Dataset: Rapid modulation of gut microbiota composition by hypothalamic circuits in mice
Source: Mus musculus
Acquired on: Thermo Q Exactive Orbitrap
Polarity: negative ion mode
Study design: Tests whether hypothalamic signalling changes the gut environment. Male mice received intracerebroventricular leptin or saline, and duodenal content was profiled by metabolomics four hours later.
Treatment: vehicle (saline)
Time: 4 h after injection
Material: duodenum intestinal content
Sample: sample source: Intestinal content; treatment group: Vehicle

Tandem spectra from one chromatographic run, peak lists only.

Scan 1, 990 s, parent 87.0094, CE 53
51.6898 <73> 53.1081 <69> 57.4855 <73> 60.4583 <76> 68.2922 <66> 70.7627 <93> 74.7145 <72> 87.0098 <100>

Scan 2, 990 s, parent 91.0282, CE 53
55.4035 <95> 55.6789 <80> 65.5898 <100> 65.6665 <92>

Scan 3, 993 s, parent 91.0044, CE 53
51.2756 <78> 61.4243 <81> 61.6443 <82> 66.4867 <84> 77.0992 <100>

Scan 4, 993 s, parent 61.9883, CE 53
61.9884 <100>

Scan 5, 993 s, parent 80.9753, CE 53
54.1285 <93> 73.3656 <100>

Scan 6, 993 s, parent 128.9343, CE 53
50.4656 <21> 51.1036 <23> 53.1507 <21> 57.2176 <17> 57.5918 <17> 69.4173 <24> 72.2585 <21> 73.6389 <18> 77.9027 <22> 79.2747 <23> 84.9437 <100> 90.8524 <22> 100.7229 <21> 102.1243 <22> 105.3146 <22> 114.8100 <25> 120.2465 <23>

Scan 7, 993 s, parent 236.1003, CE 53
50.4273 <4> 61.5889 <5> 61.9883 <100> 79.6677 <6> 86.6276 <7> 102.4269 <6> 114.8196 <6>

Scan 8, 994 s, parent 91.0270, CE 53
54.6544 <75> 64.4197 <86> 67.4143 <93> 69.7057 <74> 83.9561 <100> 84.2510 <84> 85.1903 <81>

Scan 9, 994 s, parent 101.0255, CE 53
51.0716 <69> 80.8836 <74> 88.0507 <82> 91.9908 <100>

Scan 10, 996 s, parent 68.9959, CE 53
53.9799 <98> 65.7966 <100>

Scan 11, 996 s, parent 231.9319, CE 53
91.9917 <36> 99.9270 <100> 149.7412 <35> 153.0039 <42> 181.4259 <44> 181.4419 <36>

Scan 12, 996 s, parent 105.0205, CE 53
51.1932 <10> 59.0137 <100> 60.1709 <9> 68.6750 <10> 82.4086 <10> 85.2830 <12> 91.9921 <31> 105.0207 <16>

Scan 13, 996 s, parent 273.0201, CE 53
56.5163 <15> 56.8181 <16> 60.3854 <18> 68.9960 <100> 89.0251 <35> 109.4734 <21> 127.6897 <17> 218.7625 <22> 244.3400 <22> 267.5677 <21>

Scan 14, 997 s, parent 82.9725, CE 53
61.8451 <100> 63.1933 <80> 63.9647 <75> 74.8485 <90> 76.0330 <83>

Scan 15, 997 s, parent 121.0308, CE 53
62.2835 <25> 91.9895 <52> 108.1078 <31> 121.0308 <100>

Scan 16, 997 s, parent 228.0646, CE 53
57.5761 <27> 59.4913 <32> 63.2802 <28> 63.7840 <36> 69.2940 <32> 78.9595 <100> 79.3095 <34> 96.8970 <39> 112.4289 <33> 126.0685 <36> 154.4074 <53> 154.4193 <46> 160.7802 <38>

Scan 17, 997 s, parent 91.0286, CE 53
50.0463 <65> 63.1516 <94> 69.1107 <100> 75.0354 <80> 80.6516 <79>

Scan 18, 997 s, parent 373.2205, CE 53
52.1076 <37> 64.1505 <41> 82.1264 <43> 87.5076 <36> 91.9881 <69> 91.9940 <100> 237.9081 <48>

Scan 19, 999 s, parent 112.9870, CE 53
68.9959 <100>

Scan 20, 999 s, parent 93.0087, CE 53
50.9063 <68> 62.8846 <100> 88.1111 <84> 93.0100 <99>

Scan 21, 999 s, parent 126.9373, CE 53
53.8879 <7> 59.2145 <7> 61.4842 <7> 82.9466 <100> 91.9905 <11>

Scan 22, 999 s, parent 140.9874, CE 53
50.7684 <47> 91.9893 <100> 120.9622 <56> 121.7788 <52>

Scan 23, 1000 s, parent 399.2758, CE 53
101.0793 <76> 111.9781 <76> 137.1423 <75> 210.0557 <95> 216.7595 <88> 248.8318 <100>

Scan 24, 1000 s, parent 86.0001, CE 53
56.3723 <18> 64.9728 <22> 66.6025 <19> 75.5405 <18> 78.6417 <18> 86.0002 <100>

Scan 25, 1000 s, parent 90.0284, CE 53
75.9349 <37> 90.0286 <100>

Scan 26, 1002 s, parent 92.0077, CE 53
58.0624 <86> 68.4582 <93> 69.0474 <75> 69.1744 <77> 74.2435 <100> 90.1775 <87>

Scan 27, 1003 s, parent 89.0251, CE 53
64.0992 <2> 71.0142 <3> 71.0807 <1> 73.1556 <2> 80.5426 <2> 89.0251 <100>

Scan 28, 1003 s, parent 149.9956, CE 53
57.7335 <63> 91.9915 <100> 144.3099 <90>

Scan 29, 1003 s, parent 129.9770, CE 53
61.9884 <100> 88.0410 <8> 91.9899 <6>

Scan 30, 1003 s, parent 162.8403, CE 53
61.9884 <26> 96.0607 <22> 102.1391 <28> 149.0739 <24> 162.8407 <100>
